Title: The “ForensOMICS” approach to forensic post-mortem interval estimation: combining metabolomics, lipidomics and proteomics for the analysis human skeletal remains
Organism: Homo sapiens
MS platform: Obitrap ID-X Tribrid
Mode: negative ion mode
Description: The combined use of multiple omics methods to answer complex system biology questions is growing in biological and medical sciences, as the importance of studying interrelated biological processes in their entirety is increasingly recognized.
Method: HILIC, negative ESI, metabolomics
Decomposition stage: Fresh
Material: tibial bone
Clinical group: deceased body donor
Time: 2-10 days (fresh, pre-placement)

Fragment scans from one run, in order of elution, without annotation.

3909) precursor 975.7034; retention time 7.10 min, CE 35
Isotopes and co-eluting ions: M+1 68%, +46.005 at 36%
975.693 999
281.247 251
845.645 160
789.621 103
902.051 84
846.460 82
437.088 73
913.062 69
814.610 66
255.232 65
309.370 65
151.836 63
185.152 56
124.892 53
145.168 52
125.097 47
105.091 38
104.865 36
100.924 35

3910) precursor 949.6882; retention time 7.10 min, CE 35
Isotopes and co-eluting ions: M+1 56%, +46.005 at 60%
949.677 999
819.632 411
255.231 317
281.247 168
644.242 159
519.014 137
211.094 133
239.768 125
125.096 124
129.055 119
197.202 115
254.720 112
142.900 108
147.948 93
102.882 88
103.004 82
109.127 80
97.882 73

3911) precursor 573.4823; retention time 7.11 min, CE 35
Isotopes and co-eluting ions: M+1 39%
481.297 999
323.024 764
209.171 749
527.337 735
235.145 709
435.953 701
520.302 700
274.734 662
105.065 634
100.106 593
176.222 586

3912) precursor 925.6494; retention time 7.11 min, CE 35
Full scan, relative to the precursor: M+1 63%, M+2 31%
436.476 999
580.986 961
807.394 822
251.930 772
431.712 758
147.059 630
189.865 605
142.837 535
106.085 479
97.076 469
98.912 422
103.920 406
94.934 356

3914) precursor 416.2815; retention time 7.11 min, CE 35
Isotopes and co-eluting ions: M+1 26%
84.008 999
407.921 35
210.998 34
71.921 33

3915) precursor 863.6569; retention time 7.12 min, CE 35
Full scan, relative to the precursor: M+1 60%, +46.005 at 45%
863.657 999
281.247 366
540.638 60
225.112 56
328.338 50
140.988 50
190.011 47
143.998 39
126.878 38
110.868 33
91.862 32
105.098 31
95.093 27
91.072 24

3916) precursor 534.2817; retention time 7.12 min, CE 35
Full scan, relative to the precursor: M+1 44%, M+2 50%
480.294 999
498.306 908
470.212 646
83.887 490
534.283 465
105.058 398
221.965 386
356.922 363
209.187 359

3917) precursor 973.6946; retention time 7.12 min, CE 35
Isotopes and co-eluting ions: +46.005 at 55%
281.246 999
795.564 864
127.039 596
442.307 443
533.473 422
251.900 367
172.802 301
158.178 291
140.176 284
105.063 243
98.924 210

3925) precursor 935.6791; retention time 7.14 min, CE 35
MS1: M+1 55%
173.408 999
345.625 71
240.744 67
206.493 60
120.658 50
169.470 50
123.312 49
122.219 46
110.196 45
113.969 44
121.698 43
94.411 38

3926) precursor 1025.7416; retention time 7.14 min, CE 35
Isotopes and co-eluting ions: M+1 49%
488.097 999
328.095 944
553.422 856
283.709 724
148.922 679
120.845 612
111.033 594
130.992 547
105.895 530
122.922 513
122.052 486

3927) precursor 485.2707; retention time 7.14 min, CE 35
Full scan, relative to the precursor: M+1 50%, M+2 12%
485.272 999
116.928 912
100.933 569
115.920 350
153.022 260
153.965 78
131.060 78
383.856 76
170.022 74
112.931 70

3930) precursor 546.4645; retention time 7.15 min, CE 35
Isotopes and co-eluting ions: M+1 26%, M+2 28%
500.306 999
482.298 521
114.038 172
254.201 172
377.234 172
105.007 169
376.987 164
313.712 152
218.181 133

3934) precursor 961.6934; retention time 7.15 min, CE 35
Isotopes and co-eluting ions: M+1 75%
253.216 999
293.210 636
405.778 390
938.638 359
852.483 353
491.139 350
261.093 344
456.168 340
455.249 300
130.168 230
103.124 207
97.022 178

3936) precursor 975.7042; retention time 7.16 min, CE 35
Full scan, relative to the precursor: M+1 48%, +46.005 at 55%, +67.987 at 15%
975.693 999
281.247 307
845.643 306
789.623 186
618.719 102
525.377 100
419.324 97
538.647 93
928.898 93
298.795 92
225.112 90
840.361 83
125.097 74
144.913 62
104.078 53
104.037 51

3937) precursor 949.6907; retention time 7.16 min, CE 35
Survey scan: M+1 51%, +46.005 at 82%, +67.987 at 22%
819.629 999
373.311 396
570.431 388
281.246 383
419.671 380
561.126 379
602.761 364
226.915 353
195.867 341
165.933 325

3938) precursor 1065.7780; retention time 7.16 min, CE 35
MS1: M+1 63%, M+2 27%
1046.400 999
725.340 959
909.168 921
519.049 883
580.002 841
901.644 788
573.540 787
553.280 781
163.162 728
221.207 726
225.831 643
105.113 495
110.061 487
106.923 475
111.090 461

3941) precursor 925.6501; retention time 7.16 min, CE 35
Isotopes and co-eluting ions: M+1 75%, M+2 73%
450.725 999
448.271 920
163.112 760
177.140 670
160.928 668
103.122 426
98.884 393

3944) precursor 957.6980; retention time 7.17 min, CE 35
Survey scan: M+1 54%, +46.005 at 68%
281.247 999
911.642 915
913.708 891
819.388 766
564.016 755
471.720 649
297.024 619
487.826 618
668.152 618
376.951 611
415.084 601
530.050 599
844.957 597
495.049 579
329.825 556
341.319 539
193.897 524
181.161 485
106.969 423
121.935 421
137.027 410
100.984 394
100.960 383

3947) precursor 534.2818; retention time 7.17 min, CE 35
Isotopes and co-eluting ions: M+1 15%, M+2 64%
498.305 999
480.294 531
105.017 517
147.915 424
102.018 415
71.970 383

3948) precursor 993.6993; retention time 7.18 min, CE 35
993.705 999
281.246 187
338.003 179
511.167 172
517.748 159
590.284 147
558.572 147
172.803 109
157.918 102
113.024 81

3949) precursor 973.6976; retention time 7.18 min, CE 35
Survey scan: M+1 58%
843.633 999
281.247 820
795.560 680
288.095 321
401.386 310
170.942 257
107.142 230
114.068 214

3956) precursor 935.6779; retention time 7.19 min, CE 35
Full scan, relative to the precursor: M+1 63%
263.040 999
481.046 934
292.141 890
187.040 863
433.306 859
363.078 858
167.200 689
130.991 686
105.040 655
96.856 477
98.954 448
95.005 418

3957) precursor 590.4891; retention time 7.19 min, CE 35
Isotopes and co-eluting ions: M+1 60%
532.832 999
280.110 972
246.034 932
584.855 799
236.299 720
471.511 719
552.074 715
86.005 692

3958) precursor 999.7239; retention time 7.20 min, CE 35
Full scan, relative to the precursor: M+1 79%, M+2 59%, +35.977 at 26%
999.714 999
689.290 819
225.985 800
621.626 729
255.231 727
411.213 704
657.388 701
612.717 633
192.828 623
289.910 607
211.036 559
159.111 521
144.896 510
165.847 498
108.953 474
121.865 431
121.859 391
119.922 390

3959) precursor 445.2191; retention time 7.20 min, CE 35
112.985 999
68.995 372
104.953 80
380.974 51
110.975 50
345.711 48
96.966 46
108.960 45
99.116 45
389.388 43
356.870 42
90.036 39
121.880 39

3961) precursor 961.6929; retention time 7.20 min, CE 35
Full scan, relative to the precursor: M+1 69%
253.216 999
826.406 710
198.072 632
293.210 625
457.836 577
381.464 570
441.468 560
270.988 526
180.066 518
223.040 510
101.937 437
97.077 359
96.901 293

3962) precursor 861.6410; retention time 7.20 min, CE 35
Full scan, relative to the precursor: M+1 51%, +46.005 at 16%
281.247 999
302.775 520
328.997 472
458.163 461
173.958 440
158.005 426
196.823 423
127.130 389
126.857 383
121.083 359
120.879 319
126.892 290
95.945 273

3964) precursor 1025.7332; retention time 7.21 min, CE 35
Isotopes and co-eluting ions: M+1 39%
1025.721 999
722.784 407
424.315 378
440.872 374
196.128 370
194.775 360
266.213 356
225.135 343
303.065 342
209.114 322
247.104 320
216.094 306
132.887 271
116.025 266
119.137 254
105.087 242
127.926 239
119.961 212
102.895 185

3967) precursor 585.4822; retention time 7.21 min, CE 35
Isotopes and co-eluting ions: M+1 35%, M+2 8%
139.006 999
438.529 641
186.808 600
122.101 561
98.036 544
390.770 539
251.804 521

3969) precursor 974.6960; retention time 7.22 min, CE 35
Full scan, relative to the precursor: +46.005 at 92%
789.628 999
281.246 934
845.646 917
501.490 787
798.875 728
329.788 656
243.810 629
343.957 613
339.192 605
243.142 553
339.689 547
242.080 534
125.097 523
142.026 426
106.034 381
116.112 374

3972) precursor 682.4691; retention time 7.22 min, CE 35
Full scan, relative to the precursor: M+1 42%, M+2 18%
158.974 999
100.933 631
115.920 409
131.150 59
184.839 59
397.304 57
204.029 54
127.077 52
99.920 52
215.862 49

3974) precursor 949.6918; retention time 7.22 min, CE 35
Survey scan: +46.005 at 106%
949.682 999
255.231 355
303.331 334
291.072 315
229.243 309
522.217 305
339.878 291
150.858 235
152.081 226
146.947 220
115.961 200
98.006 157
101.941 156

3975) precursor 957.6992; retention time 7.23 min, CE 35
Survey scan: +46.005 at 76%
911.648 999
281.245 870
425.857 837
572.685 826
546.467 775
604.001 765
316.355 750
313.362 687
156.922 681
142.072 507
115.996 488
101.999 394

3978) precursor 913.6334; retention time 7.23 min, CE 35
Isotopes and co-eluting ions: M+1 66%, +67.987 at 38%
867.597 999
845.647 545
913.635 514
777.546 410
709.621 291
365.422 278
520.977 269
564.165 268
241.128 238
269.325 236
176.077 222
142.867 221
157.957 211
93.099 129

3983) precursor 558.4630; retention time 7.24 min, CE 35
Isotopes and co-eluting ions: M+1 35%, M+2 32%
558.463 999
466.744 298
228.822 277
548.187 266
255.950 249
442.667 245
95.887 236
105.094 236
76.077 233
456.336 231

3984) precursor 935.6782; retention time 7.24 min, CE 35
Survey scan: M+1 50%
897.899 999
244.289 964
434.162 866
474.731 849
776.738 838
229.037 816
449.721 815
221.752 723
202.963 709
228.867 689
214.038 668
206.813 664
167.964 638
126.042 556

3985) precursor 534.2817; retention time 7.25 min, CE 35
342.779 999
493.799 948
510.451 937
84.060 893
330.326 843
390.245 837
254.309 826
460.909 813
80.042 808

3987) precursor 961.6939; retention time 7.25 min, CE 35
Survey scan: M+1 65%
253.216 999
686.056 439
506.527 406
369.907 400
183.059 372
380.844 370
493.945 370
255.232 361
228.094 358
286.807 344
339.314 344
153.176 293
105.033 256
128.105 252

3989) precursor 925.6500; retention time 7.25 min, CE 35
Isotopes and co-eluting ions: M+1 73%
745.408 999
234.228 900
95.984 402

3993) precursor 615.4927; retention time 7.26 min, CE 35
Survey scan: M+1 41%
264.037 999
513.203 883
298.066 775
463.305 774
104.128 749
594.090 743
358.051 709
332.177 701
182.839 700
176.951 665
451.776 661
79.920 644
